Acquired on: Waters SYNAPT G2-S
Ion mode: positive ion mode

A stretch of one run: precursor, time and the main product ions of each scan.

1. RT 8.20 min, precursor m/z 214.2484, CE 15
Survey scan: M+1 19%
0-15%: 143.0829 171.1152 185.1173 189.0577 197.0997 200.1400 209.2560. 15-50%: 214.2461. 50-100%: 214.2505.

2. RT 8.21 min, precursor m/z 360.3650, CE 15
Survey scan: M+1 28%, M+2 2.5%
0-15%: 65.0336 91.0444 91.0478 141.1556 177.9555 195.0887 260.9014 269.3056 270.3103 284.2683 287.1031 314.1192. 15-50%: 268.2994. 50-100%: 360.3658.

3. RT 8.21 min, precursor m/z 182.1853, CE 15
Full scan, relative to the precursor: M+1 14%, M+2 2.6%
0-15%: 165.9420. 15-50%: 124.0418 137.0973. 50-100%: 182.1867.

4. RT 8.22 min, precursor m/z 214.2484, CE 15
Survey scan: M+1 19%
0-15%: 105.0615 125.0780 131.0403 131.9793 156.8819 172.1623 174.0409 189.0626. 50-100%: 214.2508.

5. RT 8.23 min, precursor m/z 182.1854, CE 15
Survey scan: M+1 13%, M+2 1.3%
0-15%: 83.0786 100.1061 129.0390 148.0679. 15-50%: 111.9401. 50-100%: 108.0768 137.1012 182.1873.

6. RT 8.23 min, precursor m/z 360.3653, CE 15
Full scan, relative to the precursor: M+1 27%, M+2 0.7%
0-15%: 92.0515 106.0823 122.0537 225.1771 241.0014 243.1535 253.0168 269.3033 271.3081 344.0114. 15-50%: 91.0468. 50-100%: 268.2974 360.3659.

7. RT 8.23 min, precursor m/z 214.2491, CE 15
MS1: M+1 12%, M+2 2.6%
0-15%: 158.0411 159.0991 182.1308. 15-50%: 71.0786 214.2467. 50-100%: 214.2512.

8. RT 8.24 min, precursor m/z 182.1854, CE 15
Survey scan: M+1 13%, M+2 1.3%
0-15%: 81.0266 83.0791 123.0094 136.0695 167.0731 167.0797. 15-50%: 119.0538 154.0585. 50-100%: 100.1059 182.1867.

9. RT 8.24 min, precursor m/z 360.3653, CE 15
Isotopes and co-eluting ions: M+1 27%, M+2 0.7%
0-15%: 65.0308 83.0805 91.0471 92.0505 167.0743 171.1098 269.3014 299.8056 344.2408 345.2973. 15-50%: 61.8971 268.2992. 50-100%: 360.3663.

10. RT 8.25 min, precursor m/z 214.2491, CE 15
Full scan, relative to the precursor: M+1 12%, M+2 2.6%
0-15%: 122.0955. 15-50%: 119.0634 168.0600 172.8512. 50-100%: 214.2499.

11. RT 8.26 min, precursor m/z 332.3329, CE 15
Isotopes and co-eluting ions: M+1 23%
0-15%: 55.9517 58.0578 241.2696 242.2744. 15-50%: 91.0474 240.2661. 50-100%: 332.3341.

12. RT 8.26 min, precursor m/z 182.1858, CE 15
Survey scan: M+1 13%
15-50%: 55.0480 83.0778 96.0748 100.1037 137.1049 175.1962. 50-100%: 121.0713 163.1191 182.1846.
